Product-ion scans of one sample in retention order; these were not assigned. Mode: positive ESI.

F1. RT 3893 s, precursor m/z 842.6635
[
'183.973' '100'
'184.806' '4'
'655.817' '2'
'657.604' '22'
'701.712' '6'
'757.701' '12'
'782.690' '5'
'783.594' '7'
'784.647' '4'
'823.770' '3'
'824.869' '9'
]

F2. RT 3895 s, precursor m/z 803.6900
[
'183.985' '100'
'184.953' '16'
'185.990' '5'
'662.643' '24'
'747.292' '3'
'759.631' '3'
'760.542' '4'
'784.712' '6'
'785.692' '19'
]

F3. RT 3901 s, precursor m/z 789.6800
[
'184.033' '100'
'185.012' '11'
'604.592' '8'
'648.713' '2'
'771.723' '11'
]

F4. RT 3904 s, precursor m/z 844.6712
[
'183.970' '77'
'185.010' '20'
'186.030' '8'
'194.918' '34'
'588.574' '8'
'632.686' '11'
'659.609' '100'
'661.565' '6'
'703.669' '11'
'784.041' '6'
'784.698' '22'
'785.624' '21'
'786.758' '7'
'799.807' '17'
'808.774' '9'
'825.928' '6'
'826.754' '49'
'827.773' '6'
]

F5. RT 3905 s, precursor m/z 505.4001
[
'221.059' '7'
'281.012' '26'
'282.135' '17'
'282.970' '35'
'319.339' '5'
'343.027' '9'
'417.144' '25'
'418.144' '5'
'431.334' '6'
'445.359' '6'
'446.462' '8'
'447.245' '9'
'459.359' '6'
'460.340' '35'
'469.555' '10'
'487.333' '100'
'488.347' '22'
'489.232' '6'
]

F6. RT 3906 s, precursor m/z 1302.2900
[
'365.254' '12'
'677.634' '10'
'696.223' '11'
'759.860' '11'
'795.735' '15'
'834.035' '11'
'853.941' '19'
'859.820' '12'
'979.948' '16'
'994.818' '100'
'1003.007' '17'
'1160.312' '13'
'1214.484' '11'
'1221.167' '12'
'1230.981' '11'
'1243.121' '10'
'1270.210' '23'
'1284.060' '60'
]

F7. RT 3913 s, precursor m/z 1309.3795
[
'267.113' '4'
'283.086' '4'
'354.996' '17'
'356.196' '12'
'357.274' '7'
'405.476' '9'
'431.361' '25'
'503.287' '4'
'756.909' '10'
'1010.497' '6'
'1094.297' '5'
'1096.348' '8'
'1128.202' '13'
'1143.469' '16'
'1259.812' '19'
'1261.385' '100'
'1262.080' '7'
'1275.306' '8'
]

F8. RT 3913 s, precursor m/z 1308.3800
[
'341.011' '20'
'355.119' '22'
'429.121' '38'
'783.865' '9'
'811.542' '13'
'865.709' '11'
'942.879' '10'
'976.611' '11'
'1001.869' '12'
'1011.970' '10'
'1085.974' '12'
'1128.461' '12'
'1246.102' '11'
'1248.605' '13'
'1258.567' '41'
'1259.313' '100'
'1273.456' '30'
'1290.250' '34'
]

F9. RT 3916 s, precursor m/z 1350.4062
[
'342.380' '61'
'429.078' '26'
'662.741' '10'
'725.338' '46'
'740.616' '19'
'857.093' '48'
'1135.914' '16'
'1152.109' '28'
'1162.858' '28'
'1199.555' '42'
'1218.958' '60'
'1293.394' '37'
'1316.479' '54'
'1319.261' '72'
'1333.307' '100'
'1334.229' '37'
]

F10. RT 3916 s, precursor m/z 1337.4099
[
'281.232' '35'
'341.169' '71'
'355.196' '100'
'356.206' '50'
'371.121' '29'
'415.206' '23'
'429.184' '97'
'503.299' '52'
'504.513' '28'
'505.325' '34'
'685.610' '25'
'688.235' '28'
'855.796' '30'
'1036.724' '35'
'1176.112' '25'
'1260.974' '61'
'1261.630' '53'
'1320.178' '26'
]

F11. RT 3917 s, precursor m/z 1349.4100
[
'499.547' '20'
'649.571' '25'
'674.060' '49'
'760.635' '43'
'868.901' '24'
'888.640' '22'
'980.467' '20'
'984.131' '29'
'1011.158' '24'
'1047.829' '44'
'1127.578' '24'
'1166.430' '38'
'1227.443' '100'
'1254.499' '28'
'1287.418' '74'
'1289.252' '59'
'1313.044' '50'
'1331.027' '75'
]

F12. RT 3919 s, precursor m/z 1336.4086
[
'340.987' '20'
'355.108' '61'
'356.091' '47'
'429.003' '38'
'430.105' '100'
'558.698' '15'
'619.449' '14'
'682.233' '18'
'822.765' '17'
'994.211' '15'
'1082.468' '15'
'1129.227' '21'
'1196.910' '17'
'1260.347' '47'
'1261.121' '27'
'1274.501' '49'
'1319.529' '34'
'1320.509' '18'
]

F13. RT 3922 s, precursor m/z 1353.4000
[
'717.862' '46'
'741.393' '70'
'861.099' '83'
'866.194' '40'
'915.049' '41'
'949.608' '37'
'964.676' '65'
'1003.712' '43'
'1015.637' '49'
'1182.256' '78'
'1293.179' '61'
'1294.099' '37'
'1297.270' '44'
'1299.303' '39'
'1318.398' '29'
'1323.417' '65'
'1335.466' '100'
'1336.167' '87'
]

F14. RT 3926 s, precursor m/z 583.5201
[
'195.059' '9'
'267.177' '67'
'279.326' '9'
'285.210' '100'
'297.329' '10'
'299.301' '8'
'327.272' '40'
'495.565' '10'
'520.615' '14'
'523.429' '43'
'524.464' '13'
'527.625' '8'
'538.494' '21'
'541.512' '19'
'547.373' '9'
'565.470' '93'
'566.624' '52'
'578.126' '11'
]

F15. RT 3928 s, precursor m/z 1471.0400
[
'600.605' '30'
'732.369' '24'
'737.940' '25'
'847.530' '29'
'848.641' '38'
'852.615' '36'
'853.551' '40'
'870.563' '85'
'871.751' '61'
'872.616' '58'
'877.552' '40'
'896.003' '77'
'897.784' '70'
'898.646' '100'
'1403.114' '41'
'1411.226' '27'
'1452.744' '41'
'1453.348' '34'
]

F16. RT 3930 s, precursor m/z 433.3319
[
'85.115' '29'
'99.094' '15'
'127.040' '58'
'141.068' '64'
'148.942' '17'
'208.903' '3'
'210.890' '3'
'275.076' '100'
'289.071' '98'
'293.135' '28'
'307.252' '23'
'318.921' '4'
'320.903' '28'
'322.877' '21'
'345.039' '4'
'373.424' '3'
'415.388' '14'
'416.337' '3'
]

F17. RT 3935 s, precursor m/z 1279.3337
[
'281.076' '58'
'325.163' '24'
'327.042' '36'
'341.006' '25'
'343.050' '25'
'355.186' '41'
'356.144' '52'
'371.059' '46'
'372.209' '32'
'429.122' '60'
'431.205' '93'
'445.242' '100'
'447.211' '58'
'503.116' '71'
'520.313' '39'
'521.165' '29'
'687.518' '26'
'1262.424' '59'
]

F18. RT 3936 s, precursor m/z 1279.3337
[
'281.088' '27'
'281.925' '25'
'325.037' '24'
'341.023' '81'
'342.059' '31'
'355.154' '53'
'356.044' '20'
'371.085' '86'
'372.066' '27'
'415.098' '18'
'429.146' '19'
'445.164' '100'
'503.239' '28'
'504.190' '32'
'519.269' '28'
'970.888' '19'
'1191.338' '22'
'1261.800' '37'
]

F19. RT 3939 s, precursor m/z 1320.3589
[
'711.515' '22'
'718.711' '19'
'729.912' '57'
'742.545' '30'
'957.072' '33'
'1005.823' '39'
'1009.052' '15'
'1012.855' '44'
'1050.316' '45'
'1062.153' '18'
'1067.531' '32'
'1070.079' '15'
'1113.075' '33'
'1190.073' '21'
'1260.741' '29'
'1286.359' '13'
'1303.431' '100'
'1304.382' '23'
]

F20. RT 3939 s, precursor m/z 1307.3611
[
'355.093' '58'
'356.134' '55'
'372.247' '52'
'429.197' '73'
'445.162' '32'
'446.278' '38'
'519.124' '42'
'709.297' '35'
'930.834' '36'
'998.031' '27'
'1022.245' '31'
'1038.050' '31'
'1121.275' '31'
'1155.410' '26'
'1247.422' '29'
'1249.411' '34'
'1289.393' '100'
'1290.120' '31'
]

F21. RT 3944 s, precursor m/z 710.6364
[
'409.344' '2'
'411.351' '48'
'412.015' '2'
'437.371' '92'
'438.007' '4'
'439.367' '3'
'465.404' '2'
'549.508' '5'
'577.543' '100'
'578.263' '5'
'665.489' '12'
'693.641' '15'
]

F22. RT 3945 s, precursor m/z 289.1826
[
'106.111' '42'
'107.128' '22'
'109.150' '7'
'173.130' '8'
'177.132' '11'
'187.170' '10'
'193.202' '9'
'206.100' '8'
'217.213' '7'
'227.201' '10'
'228.219' '12'
'229.073' '22'
'230.095' '11'
'231.248' '12'
'248.024' '6'
'253.196' '19'
'271.242' '100'
'272.187' '17'
]

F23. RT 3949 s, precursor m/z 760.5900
[
'183.993' '100'
'184.986' '3'
'281.002' '2'
'364.245' '6'
'369.397' '5'
'392.265' '16'
'393.292' '2'
'448.368' '3'
'504.257' '2'
'505.073' '3'
'619.639' '18'
'741.728' '2'
'742.702' '10'
'743.732' '2'
]

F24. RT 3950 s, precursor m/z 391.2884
[
'113.110' '37'
'149.004' '97'
'166.991' '21'
'261.115' '19'
'279.133' '100'
'373.342' '13'
]

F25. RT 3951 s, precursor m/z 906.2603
[
'149.045' '48'
'167.056' '11'
'221.085' '60'
'225.043' '41'
'239.095' '30'
'281.052' '34'
'285.010' '33'
'295.104' '5'
'299.062' '47'
'341.019' '51'
'344.977' '9'
'355.070' '100'
'359.029' '84'
'400.985' '13'
'415.037' '17'
'418.996' '7'
'429.089' '31'
'475.005' '4'
]

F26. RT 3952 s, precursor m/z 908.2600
[
'149.045' '76'
'167.055' '21'
'221.084' '84'
'225.043' '55'
'239.095' '38'
'281.052' '39'
'285.010' '36'
'299.062' '56'
'341.018' '48'
'342.020' '25'
'343.016' '27'
'355.070' '100'
'356.070' '44'
'357.068' '53'
'359.029' '84'
'360.029' '34'
'361.026' '53'
'429.089' '28'
]

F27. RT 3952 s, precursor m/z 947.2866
[
'481.333' '72'
'521.539' '46'
'639.812' '63'
'691.582' '35'
'819.840' '100'
'837.652' '46'
'852.914' '64'
'882.784' '47'
'883.827' '88'
'889.841' '76'
'902.109' '89'
'915.745' '87'
'929.912' '20'
]

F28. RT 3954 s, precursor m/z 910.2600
[
'149.045' '96'
'221.085' '85'
'223.081' '36'
'225.043' '61'
'239.095' '38'
'281.051' '38'
'283.049' '35'
'299.062' '47'
'301.059' '43'
'341.017' '41'
'343.016' '48'
'355.070' '72'
'356.071' '57'
'357.068' '100'
'358.068' '35'
'359.030' '64'
'360.029' '57'
'361.027' '88'
]

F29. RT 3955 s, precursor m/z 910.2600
[
'267.021' '8'
'281.050' '11'
'283.079' '9'
'341.020' '16'
'342.008' '10'
'343.029' '25'
'345.003' '7'
'355.077' '30'
'356.053' '26'
'357.055' '49'
'358.082' '19'
'359.085' '11'
'429.090' '47'
'430.140' '55'
'431.123' '100'
'432.080' '49'
'433.119' '41'
'893.184' '14'
]

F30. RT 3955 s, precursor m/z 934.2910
[
'341.196' '30'
'429.179' '46'
'560.599' '24'
'605.585' '22'
'632.279' '63'
'633.594' '64'
'635.386' '25'
'636.478' '23'
'690.648' '20'
'753.488' '22'
'870.983' '92'
'871.642' '66'
'873.905' '20'
'874.546' '100'
'889.155' '83'
'898.215' '21'
'915.802' '78'
'916.754' '64'
]

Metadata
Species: Mus musculus
Mass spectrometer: LTQ Orbitrap Velos
Method: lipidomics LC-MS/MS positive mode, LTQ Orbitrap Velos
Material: lung
Time: 4 days
Title: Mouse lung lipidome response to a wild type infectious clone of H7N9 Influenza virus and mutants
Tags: omics, lipidomics, H7N9
MassIVE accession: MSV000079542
